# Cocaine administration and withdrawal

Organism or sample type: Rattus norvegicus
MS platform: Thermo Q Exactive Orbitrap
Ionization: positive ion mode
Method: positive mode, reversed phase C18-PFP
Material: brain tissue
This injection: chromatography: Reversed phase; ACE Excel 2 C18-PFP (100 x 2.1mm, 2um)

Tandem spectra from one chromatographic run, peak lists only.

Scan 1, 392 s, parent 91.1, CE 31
productMz = { 73.0,72.2,63.2,61.0,56.0,62.2,79.1,59.0,55.0 };
rel_int = { 100.00,38.48,19.65,6.03,5.40,4.46,3.44,3.02,2.61 };

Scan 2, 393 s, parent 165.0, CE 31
productMz = { 133.0,132.0,134.0,118.0,151.0 };
rel_int = { 100.00,24.49,13.87,5.03,2.25 };

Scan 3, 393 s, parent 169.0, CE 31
productMz = { 151.1,137.0,141.1,150.3,123.1,152.1,140.2,107.2,125.0,109.1,149.0,136.0,127.1,124.0,122.1,126.1,154.9,133.1,95.2,99.1 };
rel_int = { 100.00,74.07,59.96,24.78,17.80,9.64,8.71,6.99,5.73,5.65,5.51,4.58,2.88,2.75,2.52,2.42,2.34,2.28,2.21,2.11 };

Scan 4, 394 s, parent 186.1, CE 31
productMz = { 167.0,110.1,170.1,169.1,168.3,142.9,157.0,139.1,141.0,154.0,140.1,153.2,120.1,111.1,149.2,144.0,158.1,123.2,126.1,77.1,154.9,95.2 };
rel_int = { 100.00,68.70,60.25,49.02,31.59,25.02,23.25,20.03,15.30,14.56,12.99,9.17,9.14,8.62,8.19,7.95,7.64,6.68,6.17,5.79,5.35,5.27 };

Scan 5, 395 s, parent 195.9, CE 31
productMz = { 164.1 };
rel_int = { 100.00 };

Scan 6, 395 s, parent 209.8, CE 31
productMz = { 177.9,164.1,163.0,139.1,167.2,195.6,179.9 };
rel_int = { 100.00,5.67,4.55,3.20,2.82,2.42,2.08 };

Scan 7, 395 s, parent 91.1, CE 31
productMz = { 73.2,63.0,72.2,61.1,79.1,59.1,74.3,57.2 };
rel_int = { 100.00,27.49,27.08,25.29,17.91,15.70,10.81,5.03 };

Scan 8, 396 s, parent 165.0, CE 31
productMz = { 133.0,132.0,133.9,118.0,150.0,146.9 };
rel_int = { 100.00,30.76,17.24,6.88,2.55,2.02 };

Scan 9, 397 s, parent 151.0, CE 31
productMz = { 133.0,107.1,132.0,123.1,109.2,122.1,121.1,93.2,150.9,124.2 };
rel_int = { 100.00,49.17,45.56,41.97,14.27,13.99,5.31,4.69,2.51,2.37 };

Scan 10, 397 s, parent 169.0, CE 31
productMz = { 151.1,137.0,141.1,150.2,123.2,107.2,152.2,140.1,109.1,125.0,149.0,136.0,95.2,155.0,126.1,133.1 };
rel_int = { 100.00,53.66,52.05,21.41,19.82,7.53,7.28,5.95,5.62,5.17,4.90,4.05,2.63,2.57,2.19,2.19 };

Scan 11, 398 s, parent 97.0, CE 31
productMz = { 79.1,69.1,55.1 };
rel_int = { 100.00,18.69,8.50 };

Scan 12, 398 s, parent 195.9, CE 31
productMz = { 164.1 };
rel_int = { 100.00 };

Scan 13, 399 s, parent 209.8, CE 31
productMz = { 177.9,164.0,163.0,167.2,139.1 };
rel_int = { 100.00,5.58,3.46,3.28,3.23 };

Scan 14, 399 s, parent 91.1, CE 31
productMz = { 73.1,59.1,62.8,74.2,75.1,60.3,91.2,72.2 };
rel_int = { 100.00,8.29,6.71,5.74,4.67,4.24,3.70,2.90 };

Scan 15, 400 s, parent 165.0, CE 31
productMz = { 133.0,132.0,134.0,118.0,146.9,150.9,149.9 };
rel_int = { 100.00,35.38,20.31,7.84,3.49,2.13,2.13 };

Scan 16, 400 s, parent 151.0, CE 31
productMz = { 133.0,132.0,107.1,123.1,109.1,122.1,121.1,93.2 };
rel_int = { 100.00,47.46,29.66,26.42,8.33,6.34,2.97,2.54 };

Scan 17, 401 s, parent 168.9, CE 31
productMz = { 151.1,141.1,136.9,150.2,123.1,140.1,107.2,152.2,109.2,149.0,136.1,122.1,125.1,133.0,95.2 };
rel_int = { 100.00,57.76,38.50,19.91,18.86,6.99,6.98,6.46,5.70,5.56,5.28,3.06,3.01,2.93,2.56 };

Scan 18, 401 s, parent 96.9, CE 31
productMz = { 79.1,69.3,55.2 };
rel_int = { 100.00,12.81,9.47 };

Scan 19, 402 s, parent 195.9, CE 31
productMz = { 164.0 };
rel_int = { 100.00 };

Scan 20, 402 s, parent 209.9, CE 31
productMz = { 178.0,164.0,163.1,139.1,195.7,167.1 };
rel_int = { 100.00,6.00,2.69,2.48,2.23,2.20 };

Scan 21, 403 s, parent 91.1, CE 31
productMz = { 73.2,72.5,63.2,74.1,59.2,61.3,61.9 };
rel_int = { 100.00,25.44,16.47,13.62,7.95,3.82,2.09 };

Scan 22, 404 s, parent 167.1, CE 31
productMz = { 135.0,120.1,149.1,121.1,139.1,123.0,134.1,148.2,138.2,125.0,107.2,153.0,150.1,105.0,137.1,133.1,111.2,131.1 };
rel_int = { 100.00,39.77,33.76,20.98,12.36,10.36,6.82,6.17,5.92,4.48,4.02,3.83,3.43,2.84,2.55,2.53,2.52,2.25 };

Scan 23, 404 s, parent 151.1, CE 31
productMz = { 133.0,132.0,107.1,123.1,109.2,122.1,93.2,121.0 };
rel_int = { 100.00,66.11,36.08,26.98,9.86,6.42,4.12,2.48 };

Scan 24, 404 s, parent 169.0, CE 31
productMz = { 151.2,141.1,150.3,137.1,123.1,140.3,152.1,107.1,109.2,149.0,133.1,136.0,95.1,125.1,127.2,122.2,124.2 };
rel_int = { 100.00,70.36,28.37,26.37,20.81,9.81,8.01,7.97,5.67,5.28,3.68,3.57,3.07,2.77,2.56,2.53,2.02 };

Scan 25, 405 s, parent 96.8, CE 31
productMz = { 79.1,69.1,97.1 };
rel_int = { 100.00,11.30,2.04 };

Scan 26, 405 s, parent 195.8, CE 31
productMz = { 163.9,178.0 };
rel_int = { 100.00,2.18 };

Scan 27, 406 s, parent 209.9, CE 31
productMz = { 177.9,164.0,167.1,163.0,139.1 };
rel_int = { 100.00,6.37,3.58,3.34,3.04 };

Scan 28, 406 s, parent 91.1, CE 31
productMz = { 73.1,63.2 };
rel_int = { 100.00,3.42 };

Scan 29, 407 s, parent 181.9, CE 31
productMz = { 134.1,149.0,133.2,135.1,163.1,164.0,150.0,136.1,153.0,162.0,140.2,154.1,161.0,123.2 };
rel_int = { 100.00,66.99,49.78,45.75,13.24,11.16,7.43,6.38,3.18,3.01,2.92,2.87,2.47,2.08 };

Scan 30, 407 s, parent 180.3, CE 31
productMz = { 134.1,133.1,163.1,135.1,162.0,152.0,148.0,151.0,161.0,149.0,132.1,123.1,121.1,137.1,145.0,165.2 };
rel_int = { 100.00,58.45,47.02,28.66,23.71,13.02,9.83,6.94,6.11,4.09,3.96,2.76,2.67,2.55,2.06,2.04 };

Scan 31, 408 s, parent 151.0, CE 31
productMz = { 133.0,132.0,107.2,123.1,109.2,122.1,93.2,121.1 };
rel_int = { 100.00,88.13,36.91,26.98,10.22,5.71,3.15,2.63 };

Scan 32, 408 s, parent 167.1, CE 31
productMz = { 134.9,120.1,149.1,121.1,139.2,123.1,148.1,125.1,138.1,150.0,107.1,134.0,153.0,105.2,122.1,132.1,130.1,109.2,95.2,111.0,140.1,131.1 };
rel_int = { 100.00,83.30,77.25,44.02,25.90,18.96,12.17,11.11,10.69,9.14,9.11,8.29,5.50,5.28,4.27,3.69,3.50,3.49,3.41,3.33,2.68,2.54 };

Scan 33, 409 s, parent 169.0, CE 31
productMz = { 151.1,141.1,150.3,123.1,137.0,107.1,152.1,140.1,109.2,149.0,125.1,133.2,127.1,122.1,95.2,124.1 };
rel_int = { 100.00,56.15,23.69,19.01,14.33,7.93,7.72,6.24,5.78,3.29,2.94,2.80,2.77,2.56,2.47,2.18 };

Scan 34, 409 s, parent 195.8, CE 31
productMz = { 163.9,178.0,177.0 };
rel_int = { 100.00,4.50,3.62 };

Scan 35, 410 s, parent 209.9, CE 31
productMz = { 178.0,163.0,164.0,139.1,167.2,180.0,191.1,192.0 };
rel_int = { 100.00,5.81,5.75,3.89,3.28,2.57,2.27,2.27 };

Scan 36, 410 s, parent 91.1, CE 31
productMz = { 73.1,63.0,59.2,79.2 };
rel_int = { 100.00,5.19,3.84,2.42 };

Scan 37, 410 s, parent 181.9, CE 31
productMz = { 134.1,133.1,135.1,149.0,164.0,163.1,136.1,150.0,162.0,140.0,154.1,153.0,161.1,165.0 };
rel_int = { 100.00,51.07,44.95,35.91,16.85,12.41,6.75,4.26,2.85,2.81,2.76,2.57,2.34,2.13 };

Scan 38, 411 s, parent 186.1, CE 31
productMz = { 170.0,167.1,169.1,110.1,168.2,143.0,157.2,139.1,120.1,151.1,95.1,104.1,140.1,144.1,141.1,123.2,111.2,77.0,125.0,149.1,158.2,146.0 };
rel_int = { 100.00,66.89,47.92,42.46,31.98,17.83,16.87,16.35,10.93,10.71,10.57,8.97,8.28,8.11,7.91,7.69,7.51,7.17,6.45,5.57,5.29,5.05 };

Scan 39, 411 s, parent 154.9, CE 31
productMz = { 137.0,123.1,109.1,136.0,93.1,127.1,95.1,110.2,113.1,126.0,111.1,119.1,141.0,97.3,108.2,99.1,112.1,81.1,138.1,122.1,85.2,125.1 };
rel_int = { 100.00,89.60,35.47,34.38,17.86,16.31,14.16,10.74,8.56,7.53,4.99,4.93,4.57,4.49,3.74,3.73,3.60,3.21,2.77,2.60,2.45,2.27 };

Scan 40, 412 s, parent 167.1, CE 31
productMz = { 120.1,149.1,121.2,135.1,139.2,123.0,150.1,107.2,148.3,138.1,125.1,124.1,105.2,134.3,140.0,131.2,122.1,109.1,97.1,132.1,136.0,152.7 };
rel_int = { 100.00,97.36,60.64,55.27,36.04,25.49,17.60,14.90,13.55,12.87,9.70,9.32,6.64,6.06,5.18,4.11,3.70,3.52,3.07,3.04,3.02,3.01 };

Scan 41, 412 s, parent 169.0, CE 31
productMz = { 151.1,141.1,150.2,123.1,107.2,109.2,152.1,140.2,137.0,125.1,149.0,122.2,133.2 };
rel_int = { 100.00,62.11,23.57,19.95,7.82,7.60,6.70,6.40,6.22,2.76,2.46,2.40,2.20 };

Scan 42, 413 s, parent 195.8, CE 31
productMz = { 164.0,163.1,178.1,177.0,151.1,149.0,167.1,152.1,181.8,168.1 };
rel_int = { 100.00,15.25,11.68,9.57,4.79,4.64,4.59,3.78,2.33,2.06 };

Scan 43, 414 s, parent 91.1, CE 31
productMz = { 73.1,71.9 };
rel_int = { 100.00,3.20 };

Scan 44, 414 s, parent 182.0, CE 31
productMz = { 134.1,133.1,135.1,164.0,163.2,149.0,136.1,105.1,154.1,150.1,162.0,139.0,153.0,123.2 };
rel_int = { 100.00,43.68,39.60,30.88,13.90,11.07,7.83,3.23,3.14,2.97,2.89,2.56,2.52,2.23 };

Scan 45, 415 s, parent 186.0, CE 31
productMz = { 170.0,167.0,169.1,110.1,168.2,139.1,143.0,157.1,120.0,123.1,104.2,95.1,141.0,151.2,77.0,140.1,149.0,158.2,138.2,144.0,111.2,146.0 };
rel_int = { 100.00,73.93,50.93,43.29,27.86,18.35,17.91,16.78,14.78,10.71,10.53,10.53,8.03,7.81,6.93,6.70,6.19,5.77,5.64,5.42,5.17,5.13 };

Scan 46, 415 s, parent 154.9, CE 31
productMz = { 137.1,135.9,109.1,123.1,93.1,127.1,110.2,95.2,113.1,126.1,111.2,108.1,97.1,99.2,96.1,138.1,118.4,81.1,119.3,112.1,85.2,83.1 };
rel_int = { 100.00,72.07,45.56,45.04,23.29,15.33,15.14,14.38,9.12,7.37,6.14,6.04,5.65,4.35,3.83,3.76,3.53,3.41,3.34,3.20,2.74,2.62 };

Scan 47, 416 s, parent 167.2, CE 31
productMz = { 149.0,120.1,121.2,139.1,135.0,150.1,123.1,107.2,148.0,125.1,138.1,105.1,109.1,124.1,122.1,131.1,111.3,140.2,93.1,95.1,81.1,83.1 };
rel_int = { 100.00,79.20,46.14,30.13,23.21,19.04,16.65,10.21,9.86,9.21,8.02,6.28,4.54,4.10,3.99,3.93,3.71,3.49,2.83,2.62,2.52,2.38 };

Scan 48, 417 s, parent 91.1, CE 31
productMz = { 73.1,72.2,63.2 };
rel_int = { 100.00,9.46,3.62 };

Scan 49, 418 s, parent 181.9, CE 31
productMz = { 134.1,133.1,164.0,135.1,163.3,148.9,136.2,162.0,153.1,140.1,165.1,161.0,154.2 };
rel_int = { 100.00,47.51,46.09,38.40,15.78,6.41,6.08,3.10,3.00,2.78,2.40,2.33,2.31 };

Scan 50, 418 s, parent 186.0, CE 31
productMz = { 170.0,167.1,169.1,110.1,168.1,139.1,142.9,157.1,120.0,123.2,104.1,95.1,158.1,141.0,140.1,111.1,77.1,153.0,151.2,146.0,125.0,149.1 };
rel_int = { 100.00,91.16,63.33,62.11,41.04,28.12,22.80,17.66,13.35,12.70,11.10,9.89,7.99,7.82,7.82,7.78,7.68,7.04,6.46,6.45,6.43,6.31 };

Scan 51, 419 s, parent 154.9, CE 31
productMz = { 137.0,136.0,109.2,93.1,123.2,95.1,110.1,127.2,108.2,126.2,113.2,111.1,112.0,99.0,138.1,119.1,97.1,122.3,96.1,81.1,118.3,83.2 };
rel_int = { 100.00,53.56,32.59,21.46,14.14,12.90,12.55,10.31,6.61,6.29,5.58,4.93,4.21,3.85,3.59,3.40,2.94,2.77,2.59,2.47,2.26,2.22 };

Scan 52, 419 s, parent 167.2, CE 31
productMz = { 149.1,120.1,121.1,139.1,150.1,123.0,107.2,125.1,135.0,137.9,148.2,105.1,111.2,140.1,109.2,122.2,97.2,81.2,124.1,95.1,130.1,166.8 };
rel_int = { 100.00,88.87,65.53,37.94,22.46,21.23,15.91,15.05,14.76,12.02,10.02,8.73,8.18,7.27,4.80,4.65,3.59,3.36,3.10,3.07,2.89,2.73 };

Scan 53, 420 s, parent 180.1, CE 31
productMz = { 133.1,163.1,134.1,162.0,151.0,135.2,161.2,152.0,146.9,132.1,148.0,150.1,137.2,145.1,123.2,105.1,165.2,136.1,149.0,146.2,121.1,119.1 };
rel_int = { 100.00,97.41,88.67,74.76,58.84,25.32,24.27,20.69,11.58,10.60,6.55,5.00,4.53,4.25,4.17,4.13,3.52,2.97,2.72,2.39,2.26,2.16 };

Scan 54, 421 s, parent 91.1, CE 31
productMz = { 73.1,72.3,74.1,63.2,75.1 };
rel_int = { 100.00,6.76,2.44,2.22,2.02 };

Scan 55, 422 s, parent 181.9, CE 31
productMz = { 134.1,163.9,133.1,135.1,163.2,136.2,153.2,161.9,148.9,154.2,165.1 };
rel_int = { 100.00,59.52,49.39,43.48,15.64,7.03,3.35,3.17,2.80,2.54,2.40 };

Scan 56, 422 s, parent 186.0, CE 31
productMz = { 170.0,167.1,169.1,110.1,168.3,143.1,139.1,157.2,120.1,95.0,104.1,123.2,77.1,140.1,142.5,141.1,158.1,144.1,111.2,138.2,151.2,145.9 };
rel_int = { 100.00,60.55,41.67,39.79,27.00,17.61,16.41,15.78,11.93,10.43,10.12,8.20,6.40,5.99,5.71,5.60,5.34,4.77,4.59,4.40,4.39,4.24 };

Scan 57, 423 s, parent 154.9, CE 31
productMz = { 135.9,137.1,109.1,93.1,110.1,127.1,95.2,111.1,113.2,126.2,123.1,108.1,99.2,138.1,97.2,122.1,112.2,119.2,81.2 };
rel_int = { 100.00,89.11,30.42,15.66,13.68,12.71,11.89,5.46,5.39,5.35,5.31,5.15,4.97,3.84,2.85,2.44,2.26,2.10,2.07 };

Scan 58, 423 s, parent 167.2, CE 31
productMz = { 120.1,149.1,121.2,139.1,123.1,150.1,107.2,148.3,138.1,125.2,124.1,109.2,105.2,122.1,135.0,140.1,137.2,111.2,95.1,97.3,81.1,131.2 };
rel_int = { 100.00,95.36,72.27,39.11,26.95,26.61,18.23,17.38,16.10,15.50,12.12,9.00,8.50,8.20,6.29,5.33,4.48,4.05,3.76,3.70,3.64,3.36 };

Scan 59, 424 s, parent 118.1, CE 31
productMz = { 72.1,75.0,100.0,101.0,71.2,118.1,90.1,98.9,59.2,70.1 };
rel_int = { 100.00,24.01,17.76,9.92,7.93,5.32,5.09,3.06,2.66,2.30 };

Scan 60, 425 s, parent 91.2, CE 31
productMz = { 73.1,59.2 };
rel_int = { 100.00,2.61 };

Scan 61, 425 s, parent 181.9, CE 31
productMz = { 134.1,164.0,133.1,135.1,163.3,136.1,162.1,153.0,149.1,161.0,154.1,165.1 };
rel_int = { 100.00,52.73,47.66,39.82,18.62,5.57,3.16,2.49,2.31,2.16,2.16,2.16 };

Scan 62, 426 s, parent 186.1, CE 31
productMz = { 170.0,167.1,169.1,110.2,168.3,143.1,139.2,120.1,157.1,104.1,95.1,123.2,151.2,140.1,111.2,125.1,77.1,146.1,158.2,138.2,153.1,144.0 };
rel_int = { 100.00,60.89,50.10,39.75,32.57,18.87,15.60,14.06,12.23,11.04,10.54,9.13,7.23,5.99,5.82,5.78,5.61,5.13,4.77,4.34,4.16,4.15 };

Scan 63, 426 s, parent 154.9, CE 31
productMz = { 137.0,135.9,109.1,93.2,95.0,110.2,127.1,113.2,108.2,126.0,111.2,138.2,97.2,123.1,99.1,81.1,119.2,83.1,85.1,112.1,71.1 };
rel_int = { 100.00,93.70,39.16,20.72,13.01,12.19,11.92,8.56,8.28,6.87,6.11,5.59,5.51,5.05,4.89,3.58,3.06,2.48,2.47,2.38,2.03 };
